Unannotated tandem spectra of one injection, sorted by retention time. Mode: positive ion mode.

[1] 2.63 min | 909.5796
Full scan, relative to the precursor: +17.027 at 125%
#M/Z,Intensity
104.110,7
149.995,7
159.033,15
174.980,7
177.135,7
218.089,7
240.859,7
268.943,7
283.036,7
339.246,7
347.077,7
407.030,7
420.068,7
432.051,7
434.177,7
467.108,7
528.964,7
623.541,22
646.696,15
649.552,30
707.660,15
909.574,100

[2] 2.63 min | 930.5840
#M/Z,Intensity
80.067,8
123.855,8
216.033,8
268.111,100
295.991,8
339.306,8
340.674,8
355.151,8
424.796,8
487.413,8
611.191,16
615.493,8
625.747,8
640.190,8
649.562,8
653.573,8
731.683,8
734.685,8
792.500,8
812.509,8
815.472,8
909.561,24

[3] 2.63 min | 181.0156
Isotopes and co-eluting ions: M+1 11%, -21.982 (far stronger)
#M/Z,Intensity
40.963,3
45.046,7
54.987,17
58.075,3
61.057,3
61.990,3
65.006,3
66.906,3
67.974,3
71.962,3
95.059,3
98.978,100
124.116,3
125.114,3
126.021,3
128.107,3
129.948,3
134.073,7
135.086,3
142.182,3
152.078,3
165.155,3

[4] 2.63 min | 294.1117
#M/Z,Intensity
73.031,3
87.026,3
99.031,3
113.042,7
119.037,3
136.068,100
141.038,3
181.017,12
263.082,3

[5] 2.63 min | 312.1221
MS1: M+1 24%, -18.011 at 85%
#M/Z,Intensity
99.030,3
129.043,3
136.064,100
141.037,3
149.033,3
159.049,3

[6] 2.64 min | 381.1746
#M/Z,Intensity
114.068,12
136.066,100
268.116,36

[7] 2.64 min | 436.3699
#M/Z,Intensity
55.909,2
59.902,2
60.079,7
71.062,2
86.098,28
98.980,2
113.053,2
114.068,9
115.049,2
125.002,26
136.066,29
157.153,2
166.061,2
171.164,4
173.072,2
184.080,38
191.154,2
203.882,2
223.072,2
268.114,20
273.152,2
436.371,100

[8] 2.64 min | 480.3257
#M/Z,Intensity
44.050,3
69.072,3
71.083,5
81.072,3
83.093,3
86.106,3
95.087,3
97.104,3
104.110,5
109.101,3
110.987,3
111.126,3
135.117,5
181.036,5
184.078,5
247.025,5
247.253,5
268.114,5
306.062,5
310.055,8
339.306,100
436.371,14

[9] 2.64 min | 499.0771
#M/Z,Intensity
44.037,20
135.115,20
136.059,20
159.035,40
184.080,60
185.084,40
186.089,20
196.994,20
238.948,20
241.052,20
255.032,20
266.733,20
268.116,20
305.084,20
324.078,20
330.996,20
339.303,100
353.070,20
367.255,20
377.430,20
403.331,20
408.228,20

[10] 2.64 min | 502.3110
#M/Z,Intensity
44.058,7
67.012,7
67.974,7
81.072,15
83.083,7
107.079,7
110.026,7
120.967,15
121.103,7
123.085,7
124.146,7
129.062,7
164.016,15
201.178,15
203.190,15
269.240,15
339.309,22
361.285,100
366.104,15
443.253,15
459.266,36
502.313,15

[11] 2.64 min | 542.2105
#M/Z,Intensity
67.009,6
86.102,6
104.113,11
125.076,6
136.068,81
146.986,11
159.031,11
167.908,6
172.020,6
184.076,11
192.119,6
269.937,6
275.102,6
282.139,6
349.144,11
361.285,11
374.944,11
389.142,11
407.153,100
443.271,11
483.256,11
542.215,23

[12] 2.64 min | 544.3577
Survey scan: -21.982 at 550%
#M/Z,Intensity
44.048,3
86.095,6
96.898,3
104.108,100
114.071,6
136.068,52
137.079,10
141.814,3
146.986,10
159.036,6
184.080,26
276.105,6
339.306,6
389.151,6
390.138,6
391.141,6
407.150,6
408.157,21
409.149,43
485.288,99
526.346,6
544.364,83

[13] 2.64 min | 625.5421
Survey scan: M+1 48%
#M/Z,Intensity
67.055,7
79.950,7
81.072,15
91.060,7
95.088,15
104.108,15
105.071,15
109.100,7
119.086,7
121.006,7
123.118,7
125.145,7
125.951,7
131.086,7
133.107,7
136.071,7
147.116,7
171.144,7
339.301,22
485.288,45
544.370,22
625.551,100

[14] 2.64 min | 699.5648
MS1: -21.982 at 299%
#M/Z,Intensity
48.939,7
56.074,7
66.041,7
133.070,7
134.898,7
184.074,20
205.118,7
270.258,7
283.817,7
288.964,7
339.298,7
361.087,7
368.053,7
390.977,13
403.204,7
416.126,7
454.786,7
516.472,13
586.387,7
625.558,26
640.483,33
699.571,100

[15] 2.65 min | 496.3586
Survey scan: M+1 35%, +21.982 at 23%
#M/Z,Intensity
86.098,3
104.110,6
114.070,10
184.080,100
496.365,6

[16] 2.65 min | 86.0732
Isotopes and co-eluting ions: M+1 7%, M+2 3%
#M/Z,Intensity
41.049,43
41.959,43
43.041,50
44.016,43
45.983,43
47.994,43
50.020,43
50.998,50
54.910,43
55.979,43
57.007,43
58.037,43
60.048,43
61.035,43
63.948,43
66.093,43
68.048,100
69.058,43
71.071,43
74.055,43
77.103,43
78.988,43

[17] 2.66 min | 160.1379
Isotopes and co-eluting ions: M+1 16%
#M/Z,Intensity
57.034,36
86.097,2
101.062,100

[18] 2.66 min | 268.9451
#M/Z,Intensity
136.066,88
137.068,100

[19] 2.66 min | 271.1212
#M/Z,Intensity
136.066,90
137.068,100

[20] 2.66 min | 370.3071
#M/Z,Intensity
56.021,4
60.081,8
71.055,4
81.075,4
85.031,100
114.071,16
136.064,8
137.073,16
138.078,4
149.009,4
162.952,4
181.089,4
190.028,4
208.828,4
210.976,4
217.047,4
228.163,4
231.147,4
241.119,4
294.099,4
308.883,4
311.239,12

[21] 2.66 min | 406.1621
#M/Z,Intensity
136.064,100
137.068,52
138.072,12
268.116,7
269.116,10
270.115,24

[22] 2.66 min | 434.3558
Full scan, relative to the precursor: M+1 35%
#M/Z,Intensity
60.081,6
61.055,1
66.064,1
69.073,1
86.097,32
114.068,1
125.004,30
136.064,29
137.068,10
138.068,3
151.062,1
166.069,1
181.981,1
184.080,30
212.004,1
227.253,1
229.147,1
249.836,1
268.119,3
269.118,4
270.113,3
434.350,100

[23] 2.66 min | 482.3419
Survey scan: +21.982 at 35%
#M/Z,Intensity
60.082,11
71.084,6
86.097,6
90.894,6
114.053,6
125.004,11
136.069,11
184.076,100
189.819,6
227.834,6
256.232,6
267.279,11
283.178,6
285.294,6
298.043,6
310.325,11
311.048,6
339.301,6
340.283,6
341.313,95
347.816,6
434.350,56

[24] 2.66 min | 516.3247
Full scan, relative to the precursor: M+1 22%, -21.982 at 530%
#M/Z,Intensity
86.098,14
104.108,7
146.985,63
184.078,11
213.059,4
240.108,4
311.271,18
318.721,4
328.992,4
331.745,3
332.916,4
333.252,7
336.351,4
341.320,7
399.206,4
426.034,4
453.893,4
455.860,7
457.250,100
458.224,4
473.313,7
516.332,28

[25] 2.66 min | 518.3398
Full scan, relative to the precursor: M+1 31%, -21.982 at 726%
#M/Z,Intensity
46.072,4
86.097,16
87.100,4
101.101,4
104.108,29
114.070,8
123.108,4
136.064,28
146.986,45
159.070,4
184.083,4
209.979,8
225.108,8
230.061,4
268.119,12
280.286,8
313.288,38
381.320,8
457.253,20
459.263,100
471.987,8
516.332,8

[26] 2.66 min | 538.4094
#M/Z,Intensity
71.074,5
86.097,9
104.111,100
114.071,5
125.005,5
136.049,5
147.070,5
149.057,5
184.080,55
223.078,5
245.277,5
281.066,18
282.066,9
283.058,9
313.295,9
343.028,18
417.058,14
459.260,18
505.133,9
518.333,14
520.389,18
538.412,72

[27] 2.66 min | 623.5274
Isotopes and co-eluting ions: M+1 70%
#M/Z,Intensity
48.985,5
67.054,5
91.055,11
95.092,16
97.108,5
121.071,5
131.089,11
135.089,5
136.053,5
137.138,5
145.105,5
151.066,5
170.152,5
184.082,27
199.106,5
208.765,5
211.115,5
225.173,5
239.250,11
264.797,5
538.415,16
623.524,100

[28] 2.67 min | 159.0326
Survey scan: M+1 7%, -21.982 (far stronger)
#M/Z,Intensity
55.031,21
65.016,3
67.029,13
76.927,3
82.043,27
92.024,12
94.044,34
110.040,87
119.038,100
120.023,4
130.068,3
137.051,99

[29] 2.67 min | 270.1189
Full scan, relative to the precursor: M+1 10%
#M/Z,Intensity
57.035,2
119.038,3
136.066,100
137.069,10
138.070,5

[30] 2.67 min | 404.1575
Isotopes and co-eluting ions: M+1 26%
#M/Z,Intensity
136.066,100
268.114,19

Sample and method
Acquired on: ABI Sciex 6600 TripleTOF
Run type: pooled QC
Sample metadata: sample source: MCF-7 cell; chromatography: Reversed phase; ACQUITY UPLC BEH Amide (100 x 2.1mm,1.7um); treatment: quality control; material: Breast cancer cells
Project: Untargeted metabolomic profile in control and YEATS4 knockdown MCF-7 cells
